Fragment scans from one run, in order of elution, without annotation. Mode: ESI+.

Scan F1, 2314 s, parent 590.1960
Strong: 573.4345,572.7309,571.8403. Weak: 581.0128,546.6527,548.4642,529.2966,323.3958,581.9995,271.2379,554.4724,449.4904,556.2252,354.3382.

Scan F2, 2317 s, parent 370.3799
Strong: 353.4324,259.1719,326.3948. Weak: 283.1833,241.2265,355.1429,147.0346,129.0633,301.1858,282.2732,203.1741,111.0857,286.2248,325.7237.

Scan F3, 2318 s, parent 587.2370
Strong: 570.3200,569.7020,211.1790,342.1018. Weak: 568.5269,340.0850,213.1800,502.5155,212.2461,543.4069,529.4273,513.5222,551.5718,528.5275.

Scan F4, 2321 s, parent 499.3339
Strong: 443.2712. Weak: 499.3337,387.2083.

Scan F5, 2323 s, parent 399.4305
Strong: 255.1554,299.2140,381.3766. Weak: 273.2804,129.0043,199.0708,300.2094,311.3808,343.2757,231.2886,339.2818,382.4697,363.8482,191.1816.

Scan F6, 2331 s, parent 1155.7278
Strong: 893.6389,1138.9580,868.9520,839.5319,1094.2723,1025.5745,1100.0446,1095.6416,1129.6191. Weak: 1070.0292,789.7485,1098.0627,866.9564,954.7258.

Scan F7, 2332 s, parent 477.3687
Strong: 460.3832,458.9390,421.4061,441.6544,432.4463,419.2795,355.4041. Weak: 468.8527,433.4642,383.4018,109.1167,377.4584,343.2700,283.2402.

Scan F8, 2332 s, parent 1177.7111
Strong: 886.6124,885.6090. Weak: 884.6074,1133.7184,724.5574,723.5561,1177.7058.

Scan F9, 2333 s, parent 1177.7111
Strong: 886.6957,885.6918. Weak: 884.6678,1159.8298,1133.8790.

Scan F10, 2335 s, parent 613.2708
Strong: 595.6461,596.6943,357.1633,313.2997,358.2118,561.1373,356.1414,578.1611,576.9783,567.3792,594.8317,603.5388,557.6113,552.2117.

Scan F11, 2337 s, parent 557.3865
Strong: 539.5640,540.5573. Weak: 549.5156,499.5861,548.9038,471.7944,426.4689,497.5981,283.2591,440.4627,328.3020,496.5916,205.1755,437.4261.

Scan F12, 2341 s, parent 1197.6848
Strong: 1179.7426,884.6784. Weak: 336.1501,1180.5599.

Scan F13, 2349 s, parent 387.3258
Strong: 201.1103,370.3856. Weak: 331.1878,219.1267,173.0839,243.2332,203.2151,327.2128,149.0854,177.0190,368.8568,217.2348,261.2766,269.2574.

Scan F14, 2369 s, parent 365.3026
Strong: 365.3046. Weak: 123.1166,347.3302,109.1010,95.0855,307.2942,345.6842,262.2154,362.3210,319.2698,97.1008,308.0242.

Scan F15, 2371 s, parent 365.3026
Strong: 347.3344. Weak: 348.3201,109.0265,329.3745,305.1955,328.7742,197.1514,202.9760,240.1814,151.1081,215.1567,169.1143,195.2132,255.2097.

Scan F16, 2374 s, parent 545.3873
Strong: 527.6348,500.5659,487.4395,528.4981. Weak: 485.2976,510.4053,509.3621,486.6885,373.3450,526.5747,489.4169,415.4746,405.3214,460.2049.

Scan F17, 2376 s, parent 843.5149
Strong: 339.2895,505.2333,407.2555,385.2743,120.9661,459.2487,184.0735. Weak: 283.0192,361.2697,195.0033,507.2535,487.2241,95.0851,481.2364.

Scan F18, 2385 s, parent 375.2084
Strong: 319.1307. Weak: 359.1268,320.2006,357.1305,358.0125,135.1086,263.1617,290.0207.

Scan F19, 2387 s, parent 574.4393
Strong: 556.7078,518.5234,339.3466,340.3637,487.5005,314.3369,461.5422,557.5280,312.3525,419.4860,489.4545,538.7045,537.5549. Weak: 431.5050.

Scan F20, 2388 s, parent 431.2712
Strong: 375.2083. Weak: 319.1459,431.2701,98.9840,149.0237,208.9535,311.2942.

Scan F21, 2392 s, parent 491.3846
Strong: 473.5463. Weak: 431.4307,482.8309,435.5328,474.4507,483.4826,379.3326,447.4960,363.4430,433.5036,409.2894,387.3287,455.4348,406.3213.

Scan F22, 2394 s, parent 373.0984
Strong: 357.0677,287.0069. Weak: 268.9958,285.0094,286.0096,283.2640,266.9988,268.0012,301.0590,341.0362,283.0493,354.3681,246.9593,308.9665.

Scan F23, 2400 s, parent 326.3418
Strong: 308.2068,251.0238. Weak: 281.2099,172.0434,309.2894,270.2673,266.0598,151.9513,269.1512,280.2855,225.2404,211.0338,244.9522,316.0373.

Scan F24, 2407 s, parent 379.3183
Strong: 361.3558,362.2993. Weak: 343.3798,211.2030,235.2032,137.1673,309.3686,164.9972,253.2460,281.3244,249.2105,197.2313,109.0869,121.0276.

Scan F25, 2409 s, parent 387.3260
Strong: 201.0848. Weak: 369.4291,219.0898,243.1888,173.0403,352.2875,133.0500,370.4158,202.0253,151.1033,217.2460.

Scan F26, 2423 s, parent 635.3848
Strong: 457.2504,401.1873,579.3233. Weak: 523.2603,345.1246,635.3802,429.2158,373.1571,161.0973.

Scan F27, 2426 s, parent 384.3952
Strong: 366.4158. Weak: 367.4056,311.2662,342.2384.

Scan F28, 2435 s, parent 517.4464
Strong: 405.3818. Weak: 363.4051,502.4864,461.3440,499.5424,406.2932,457.4901,251.2791,445.5400,503.5916.

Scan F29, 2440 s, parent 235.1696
Strong: 118.0727. Weak: 179.1579,217.2534,123.1445,132.1317,207.2602,189.1132,193.0457,137.0967,175.1354,220.2180,109.1178,113.1054,124.1099.

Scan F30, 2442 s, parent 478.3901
Strong: 434.4413. Weak: 433.4578,432.6948,419.3548.

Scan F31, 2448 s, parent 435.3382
Strong: 417.4386,377.4668,140.9980,127.1013,277.3029,142.0878,128.0822,290.2544,276.1743,375.2090. Weak: 309.2652,295.2516,85.0392,323.0214.

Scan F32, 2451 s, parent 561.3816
Strong: 543.6072. Weak: 552.7741,501.5312,525.6495,544.8772,417.4398,476.3510,534.7146,325.2584,516.8719,542.8991,504.5193,485.8780,514.8377.

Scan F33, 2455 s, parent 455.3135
Strong: 315.2209,329.2789,438.4454. Weak: 239.2975,436.7078,357.4202,412.4711,175.0456,385.4753,371.3383,216.2552,211.1805,419.4394,370.3717.

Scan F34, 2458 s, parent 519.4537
Strong: 407.3789,406.3336,501.4731. Weak: 504.4907,364.3919,365.3014,502.7747,463.4284,459.5449,357.4008,458.8990,220.1085,487.5152,363.2392.

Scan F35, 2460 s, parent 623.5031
Strong: 605.5611,313.2981,337.3640,171.0939,361.4018,339.3729,293.2603. Weak: 606.6052,197.1272,367.3299,269.2588,239.2330,567.5219,181.1185.

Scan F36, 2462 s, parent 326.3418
Strong: 308.3351,251.0281,132.1286,183.1405,309.2542,280.2662,266.0646. Weak: 267.1834,268.1764,284.1441,194.1991,317.2342,197.1450,302.0971.

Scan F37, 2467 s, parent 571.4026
Strong: 553.5636,552.8474,513.1725,554.6388,527.8295,563.3492,511.4425. Weak: 437.1802,508.6635,509.8872,495.5582,487.0148,535.3230,372.3046.

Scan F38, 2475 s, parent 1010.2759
Strong: 636.3755,654.3825. Weak: 925.3098,950.6135,651.6779,340.0270,869.4025,888.9335,652.3439,653.1830,992.4406,656.2119,576.3794,728.5823.

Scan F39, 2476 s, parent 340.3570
Strong: 85.0578,199.2298,262.2289,267.2732,124.0377,296.1795,242.3052,82.8886,268.3382,290.3518,186.1284,294.2110,235.0922,297.9770.

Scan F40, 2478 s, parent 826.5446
Strong: 739.5526,741.6839,767.7908,808.7100,641.7389. Weak: 184.0537,652.6652,488.4523,749.5502,563.7113,627.7844,754.3635,490.4631,784.6879.

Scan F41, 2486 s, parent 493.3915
Strong: 475.4363,349.2877. Weak: 327.3797,448.4597,435.3867,223.0974,433.3844,447.3157,395.4733,408.2503,169.1750,265.2316,405.3287,458.5561.

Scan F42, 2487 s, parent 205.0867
Strong: 163.9917,149.1267,187.1243,122.0148. Weak: 121.0311,164.8702,105.0117,95.0554,162.1946,188.9584.

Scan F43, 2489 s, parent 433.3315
Strong: 289.1231,141.0714,275.0898,127.0620,85.0516,307.2144,293.2002. Weak: 99.0603,148.9827,167.0510,416.4427.

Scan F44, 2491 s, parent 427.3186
Strong: 269.1712,307.3246,409.3906. Weak: 217.1543,315.2441,287.1624,410.3911,185.1348,128.9659,324.3583,203.1747,111.0574,369.0090,141.1025.

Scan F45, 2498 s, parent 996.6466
Strong: 978.6996,492.5367,938.7696,816.6564,937.7303,495.1545. Weak: 911.6050,834.8463,264.2045,688.5446,961.4641,646.5005,767.5061,654.8275.

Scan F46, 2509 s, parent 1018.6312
Strong: 856.6689,857.7700. Weak: 933.7663,1000.4977.

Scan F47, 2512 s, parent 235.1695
Strong: 118.1102,217.1860. Weak: 193.1577,179.1382,218.1005,159.0635,161.0124,133.1521,207.2283,117.1429,97.0254,119.0708.

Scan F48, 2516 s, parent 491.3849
Strong: 473.5631,431.3684. Weak: 472.9461,445.7375,433.4360,474.5343,446.5120,417.4548,444.8809,462.2121,253.2736,279.1998,123.0421,455.4215.

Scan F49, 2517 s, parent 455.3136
Strong: 329.2453,437.4662,315.1156,438.3311,436.7849. Weak: 175.0024,446.7559,397.1702,395.3249,399.2723,330.1434,316.0801,255.1076,184.1268.

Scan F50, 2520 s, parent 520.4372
Strong: 503.3614,502.4933. Weak: 477.5574,435.9064,511.8134,381.2858,460.5203,188.0753,185.1164,485.4443,457.4293,332.2886,282.3130,458.0766.

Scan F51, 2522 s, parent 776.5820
Strong: 184.0064,758.7430. Weak: 591.6279,689.6208,759.7756,635.6887,741.7581,718.0159,652.8287,691.0865.

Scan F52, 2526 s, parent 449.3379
Strong: 431.3987. Weak: 123.0592,391.3651,413.3912,433.2823,165.0900,179.1727,383.4723,389.3562,253.1607,376.2562,323.3584,137.1651,393.3622.

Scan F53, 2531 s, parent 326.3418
Strong: 251.0963. Weak: 132.1629,309.1845,175.0842,254.2230,267.1326,177.0911,198.1356,290.0772,268.0401,127.0823,206.2547,168.7994,115.9264.

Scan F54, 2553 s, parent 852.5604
Strong: 765.6407,793.7656,287.1835. Weak: 184.0326,834.5416,571.6802,732.5997,569.3790,721.3017,465.1710,767.5648,806.9445,615.6129,481.3580.

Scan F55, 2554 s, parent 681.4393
Strong: 623.5916,663.7037,664.7761,636.8462,417.0418,583.5950,625.3972,313.2389,605.7254,445.3130,380.3589,356.7669,579.5845,359.1630.

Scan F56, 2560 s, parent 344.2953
Strong: 327.3658,326.3210,226.0787,299.1813,139.0191,313.3769. Weak: 302.2157,316.0378,329.3431,106.0588,205.0200,238.0023,151.1302,113.1380.

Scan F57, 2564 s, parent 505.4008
Strong: 487.4924,488.4339. Weak: 445.4337,447.5237,429.4288,460.3857,497.0779,417.9867,207.1364,277.3035,281.2212,469.5064,479.3237,241.1315.

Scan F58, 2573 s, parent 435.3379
Strong: 417.4136,291.1866,276.1660,277.1904,377.4339,290.1631,141.0930,128.0698,142.1004,127.0859. Weak: 275.1186,322.9724,85.0296,289.1451.

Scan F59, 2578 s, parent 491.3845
Strong: 473.4816. Weak: 446.4950,474.5223,433.4080,455.5096,137.0936,435.4667,417.5099,482.7042,456.4509,190.8846,379.4631,123.1454,475.7381.

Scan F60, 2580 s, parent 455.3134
Strong: 437.4199,315.2380,438.4616,329.3212,395.3942. Weak: 267.3142,410.4308,397.2963,391.7168,398.2553,245.2281,382.3624,239.0198,310.9569.

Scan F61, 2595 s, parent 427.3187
Strong: 427.3199. Weak: 111.0439,129.0547,217.1227,185.1173,101.0599,367.0479,324.7902,203.1265,178.8194,392.9805,241.0904,424.3797,120.0659.

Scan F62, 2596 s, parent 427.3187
Strong: 269.1689,409.4958. Weak: 287.2540,185.1436,367.3769,324.4045,315.2885,129.0886,203.1753,353.3280,410.4418,217.1565,343.2549,348.8454.

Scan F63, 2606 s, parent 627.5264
Strong: 340.3252,341.3636,339.3391. Weak: 270.2485,609.5541,147.0834,171.0716,203.2227,204.2484,271.2947,395.4230,569.6981,269.3016,610.5694.

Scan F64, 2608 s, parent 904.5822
Strong: 287.0103,887.7516,879.6429. Weak: 819.7711,845.6998,625.5419,838.9265,591.5126,861.6025,880.6724,886.8157,313.3511,511.2689,789.6876.

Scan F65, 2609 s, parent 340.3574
Strong: 322.3354,323.2827. Weak: 298.2950,192.2151,304.3457,95.0332,281.1086,309.2350,151.0833,295.3128,239.2549,163.1674,285.3167,113.1428.

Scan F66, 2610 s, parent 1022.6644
Strong: 1004.9125,937.5538,518.5497,842.5454,903.6978. Weak: 930.9138,758.9418,425.0143,962.3044,788.7108,860.8807,805.7359,872.9474,626.2925.

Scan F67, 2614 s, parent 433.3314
Strong: 275.1538,289.0934,141.0272,148.9709,127.0146,85.1190. Weak: 293.1397,307.1983,99.0857,416.4239.

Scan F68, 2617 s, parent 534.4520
Strong: 516.4908,517.5916,525.8651. Weak: 268.1770,452.5211,499.6039,447.5326,337.7189,508.7638,396.9703,327.2613,279.1994,386.4255,527.6352.

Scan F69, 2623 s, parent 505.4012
Strong: 487.3492,488.4725. Weak: 469.3419,445.3946,447.4479,441.7223,153.1747,299.2830,497.1155,265.1965,477.5754,446.4676,162.0905,448.2942.

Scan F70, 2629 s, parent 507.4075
Strong: 489.5481. Weak: 132.0808,448.4095,490.5968,446.9072,471.5092,271.0876,409.3720,225.0403,498.4356,177.0548,253.0621,243.2281,209.0885.

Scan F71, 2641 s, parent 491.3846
Strong: 473.4529,431.4284,474.3848. Weak: 446.4077,433.5254,461.9519,351.3565,393.4775,445.4701,399.4576,333.4130,463.6528,303.3757,271.1693.

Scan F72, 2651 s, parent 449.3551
Strong: 309.2303,141.0648,308.2177,142.0975,290.1893,291.1797,431.3764,85.0670,99.0251,289.1096. Weak: 307.2101,143.1108,100.0898,83.0377.

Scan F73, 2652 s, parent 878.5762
Strong: 791.7410,287.0651. Weak: 719.6782,737.6401,788.7369,820.8170,640.4633,623.9101,834.1462,861.0511,802.5477,761.6235,832.8530,856.6651.

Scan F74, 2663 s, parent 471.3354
Strong: 330.2495,453.5261,331.3661,329.2701,454.5013. Weak: 383.4112,415.4183,171.0053,413.4719,395.4721,215.0236,158.1438,219.2159,456.3879.

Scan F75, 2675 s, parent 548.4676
Strong: 530.5759,531.5588,348.4102,488.4933. Weak: 539.9380,239.1911,490.5302,489.4030,313.2338,237.2481,537.5522,503.4637,513.6843,493.5060.

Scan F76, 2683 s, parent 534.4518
Strong: 516.5470,517.4902,525.9227,447.5222. Weak: 441.2427,498.8054,474.5443,385.3892,135.1145,452.6699,185.0838,440.5133,467.5391,153.1052.

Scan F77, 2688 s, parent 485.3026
Strong: 466.5721,425.4132,476.5838,439.4878,457.4774. Weak: 359.3234,455.2106,333.3651,429.5223,453.4867,443.3938,441.2869,414.2690,177.2024.

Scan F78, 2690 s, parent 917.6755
Strong: 470.3682,471.4166,469.3862. Weak: 286.9495,511.2814.

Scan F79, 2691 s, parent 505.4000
Strong: 487.5793,259.3088. Weak: 445.9016,417.1828,431.4916,203.2126,477.5272,462.8251,245.1959,405.2391,365.3751,239.1720,404.2770,480.5457.

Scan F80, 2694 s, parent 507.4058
Strong: 489.5157. Weak: 490.4731,409.3886,488.8574,448.5334,447.4908,252.9620,461.6538,498.9833,495.3752,224.9930,471.4973,491.5565,243.0503.

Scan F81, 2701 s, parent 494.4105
Strong: 439.2027. Weak: 229.9313,186.2344,359.7797,90.0907,302.3182,476.9936,367.6545,182.1315,210.2088,486.8307,104.9802.

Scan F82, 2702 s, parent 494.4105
Strong: 449.4109. Weak: 448.3897,476.6727,477.5571,439.3206.

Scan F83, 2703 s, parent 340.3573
Strong: 306.8167,97.0914,324.3881,281.2784,285.2592,237.0192,221.1457,160.9971,124.9964,289.0160,193.2328,114.0632. Weak: 169.0050,162.0809.

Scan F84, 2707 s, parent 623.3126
Strong: 606.3812,267.2464,322.0954,605.7262. Weak: 604.8211,249.2464,567.5132,603.9811,565.5745,371.3235.

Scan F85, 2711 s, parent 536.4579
Strong: 281.0513,299.0620,415.0372,149.0446,104.1068. Weak: 344.9774,359.0301,223.0639,184.0735,167.0557,341.0207,503.1099,147.0647,148.0115.

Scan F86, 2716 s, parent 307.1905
Strong: 149.0432,167.0723. Weak: 289.3280,141.1115,99.1280,71.0740.

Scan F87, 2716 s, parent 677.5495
Strong: 184.0736,185.0771. Weak: 186.0779,124.9998.

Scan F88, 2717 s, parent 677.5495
Strong: 183.9987,184.9681. Weak: 185.9575,659.6014.

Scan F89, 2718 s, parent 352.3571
Strong: 335.3627,334.3813,270.2630,153.1415,138.9893,170.0755. Weak: 125.0621,109.0428,180.1921,95.0183,261.2618,317.3673,130.1124,265.2371.

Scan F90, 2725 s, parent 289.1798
Strong: 106.0958,247.1479,106.9966,279.7509,205.1929,189.0973. Weak: 271.2691,161.1720,185.1681,175.1982,217.2745,247.9180,173.0255,135.0817.

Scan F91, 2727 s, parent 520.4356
Strong: 503.4636,502.5389,264.1891,447.5461. Weak: 485.5173,446.9449,511.4705,405.4157,461.6703,462.4055,294.1756,197.2082,436.3565,444.8093.

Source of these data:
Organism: Homo sapiens
Mass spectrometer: LTQ Orbitrap Velos
Method: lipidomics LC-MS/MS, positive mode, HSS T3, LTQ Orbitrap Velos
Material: primary lung fibroblasts
Treatment: icMERS-CoV infection
Time: 24 h
Dataset: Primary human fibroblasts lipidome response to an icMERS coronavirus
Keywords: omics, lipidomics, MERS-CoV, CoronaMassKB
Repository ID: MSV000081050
